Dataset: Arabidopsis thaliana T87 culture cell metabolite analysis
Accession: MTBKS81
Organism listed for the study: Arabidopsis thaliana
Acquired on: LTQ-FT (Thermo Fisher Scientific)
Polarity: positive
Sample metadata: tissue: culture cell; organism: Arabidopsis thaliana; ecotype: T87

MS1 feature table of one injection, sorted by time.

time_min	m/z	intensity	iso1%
12.99	250.209	6.9e3	-
13.01	391.285	1.1e4	-
13.04	249.205	3.9e4	-
13.04	268.112	4.9e3	-
13.05	269.106	2.5e4	-
13.07	295.267	1.4e4	-
13.07	223.459	6.7e3	-
13.07	224.185	5.4e3	-
13.13	284.099	1.1e4	-
13.13	448.144	8.8e3	-
13.24	391.285	8.3e3	-
13.27	294.266	7.7e3	-
13.29	295.267	1.6e4	-
13.32	252.217	2.4e4	-
13.32	286.095	8.1e3	-
13.32	295.264	3.8e3	-
13.36	286.089	2.1e4	-
13.36	360.149	5.8e3	-
13.38	327.119	8.8e3	-
13.43	295.267	1.4e4	-
13.43	271.187	9.5e3	-
13.43	391.285	7.0e3	-
13.44	207.159	7.9e3	-
13.44	342.140	5.3e3	-
13.47	284.102	4.4e3	-
13.49	271.188	9.1e3	-
13.49	294.269	3.6e3	-
13.51	284.096	1.4e4	-
13.51	567.191	1.1e4	-
13.51	250.209	6.0e3	-
13.54	324.207	4.6e3	-
13.55	294.261	2.3e4	-
13.55	295.267	1.5e4	-
13.55	306.100	8.6e3	-
13.57	391.285	8.3e3	-
13.57	224.185	5.8e3	-
13.62	267.236	3.7e3	-
13.63	336.122	8.6e3	-
13.65	416.119	1.1e4	-
13.71	266.232	2.0e4	-
13.76	207.159	6.5e3	-
13.78	342.141	5.5e4	15
13.78	342.136	1.0e4	-
13.81	342.144	5.8e3	-
13.82	295.267	1.5e4	-
13.84	249.206	3.5e4	-
13.85	271.188	8.8e3	-
13.85	324.207	3.7e3	-
13.89	302.087	7.3e3	-
13.89	224.185	6.5e3	-
13.95	269.063	2.9e3	-
13.96	286.092	1.4e4	-
13.96	540.124	7.0e3	-
13.96	207.159	5.9e3	-
13.96	250.209	5.2e3	-
13.98	269.064	4.8e3	-
14.01	207.159	6.6e3	-
14.03	391.285	1.2e4	-
14.06	436.343	9.0e3	-
14.09	252.217	2.3e4	-
14.09	294.266	9.8e3	-
14.11	538.116	8.0e3	-
14.12	251.149	1.1e4	-
14.12	271.188	9.1e3	-
14.12	294.270	2.9e3	-
14.14	295.267	1.9e4	-
14.17	266.232	2.1e4	-
14.20	271.188	7.4e3	-
14.20	250.209	5.6e3	-
14.25	223.458	4.1e3	-
14.28	360.150	6.9e3	-
14.33	266.231	1.1e4	-
14.33	271.187	9.0e3	-
14.36	300.108	8.6e3	-
14.36	256.177	4.7e3	-
14.39	286.089	2.2e4	23
14.41	448.146	3.0e4	-
14.41	287.095	1.3e4	-
14.41	391.285	1.0e4	-
14.41	448.137	5.1e3	-
14.42	252.217	2.6e4	-
14.44	250.209	6.8e3	-
14.45	271.187	9.8e3	-
14.47	449.149	5.1e3	-
14.48	207.159	7.8e3	-
14.55	271.188	1.1e4	-
14.56	224.185	5.6e3	-
14.56	324.207	2.7e3	-
14.64	493.205	1.5e4	-
14.66	688.157	1.9e4	-
14.69	224.185	5.5e3	-
14.69	253.220	4.2e3	-
14.72	271.188	8.8e3	-
14.74	247.129	4.4e3	-
14.75	224.073	7.2e3	-
14.75	224.071	6.0e3	-
14.75	322.295	4.9e3	-
14.77	448.137	2.0e4	-
14.77	224.072	7.3e3	-
14.78	207.159	6.6e3	-
14.83	396.190	1.5e4	-
14.83	271.188	9.5e3	-
14.85	791.372	7.3e3	-
14.89	294.274	2.2e3	-
14.91	224.184	4.3e3	-
14.94	448.128	1.2e4	-
14.94	360.150	4.1e3	-
14.94	249.208	2.9e3	-
14.96	433.129	4.1e3	-
14.97	294.252	2.2e3	-
15.01	266.232	2.1e4	-
15.02	207.159	6.9e3	-
15.07	295.267	1.8e4	-
15.15	271.188	1.2e4	-
15.15	250.210	7.2e3	-
15.21	322.295	6.0e3	-
15.21	223.455	5.2e3	-
15.23	210.075	1.4e4	-
15.24	223.458	6.6e3	-
15.26	251.102	1.1e4	-
15.26	207.159	7.1e3	-
15.29	252.217	1.8e4	-
15.30	391.284	9.4e3	-
15.30	267.097	9.1e3	-
15.32	250.209	7.4e3	-
15.35	240.180	8.7e3	-
15.38	267.098	7.7e3	-
15.41	552.193	5.2e3	-
15.43	210.076	4.2e4	-
15.43	266.232	2.1e4	-
15.44	251.102	1.7e4	-
15.44	210.077	1.7e4	-
15.44	419.145	1.2e4	-
15.44	271.188	1.0e4	-
15.44	360.129	9.6e3	-
15.44	250.209	5.4e3	-
15.46	267.098	8.4e3	-
15.48	226.071	1.7e4	-
15.51	295.267	1.7e4	-
15.51	207.159	9.0e3	-
15.51	240.180	7.4e3	-
15.52	252.217	2.1e4	-
15.54	249.206	3.4e4	-
15.54	417.126	1.4e4	-
15.54	271.189	7.1e3	-
15.66	331.165	5.0e4	20
15.66	372.238	2.4e4	-
15.66	208.116	8.6e3	-
15.68	460.182	3.0e4	-
15.68	714.235	1.5e4	-
15.68	685.283	1.4e4	-
15.69	709.363	1.1e4	-
15.71	515.218	2.6e4	84
15.71	508.203	2.1e4	-
15.71	534.192	2.1e4	-
15.71	414.278	1.8e4	-
15.72	207.111	2.6e4	-
15.72	556.364	1.6e4	-
15.72	331.161	1.3e4	-
15.74	448.128	1.4e4	-
15.76	207.159	7.5e3	-
15.77	976.363	2.0e4	-
15.77	331.168	1.1e4	-
15.79	1105.409	4.0e4	59
15.82	1103.393	6.6e3	-
15.82	1105.359	6.3e3	-
15.85	553.208	4.0e4	40
15.85	1234.454	1.1e4	-
15.86	1107.412	7.9e3	-
15.88	617.729	2.1e4	54
15.88	266.232	2.0e4	-
15.88	249.205	1.8e4	-
15.88	436.343	9.3e3	-
15.91	271.187	1.1e4	-
15.97	295.267	1.3e4	-
16.00	295.267	1.7e4	-
16.02	433.128	1.8e4	-
16.07	242.100	8.1e3	-
16.08	384.115	1.2e4	-
16.10	220.118	3.1e4	-
16.10	461.211	1.5e4	-
16.11	271.188	1.1e4	-
16.15	250.209	8.8e3	-
16.15	220.117	7.9e3	-
16.16	207.159	7.9e3	-
16.16	224.185	6.3e3	-
16.22	294.267	9.4e3	-
16.29	391.285	9.0e3	-
16.30	250.209	7.4e3	-
16.33	295.267	1.6e4	-
16.33	271.188	1.1e4	-
16.33	294.273	2.2e3	-
16.40	715.400	7.9e3	-
16.40	223.457	5.3e3	-
16.41	294.255	3.6e3	-
16.44	1014.446	8.4e3	-
16.44	271.189	6.7e3	-
16.49	1013.947	8.3e3	-
16.52	224.185	6.1e3	-
16.52	223.459	3.6e3	-
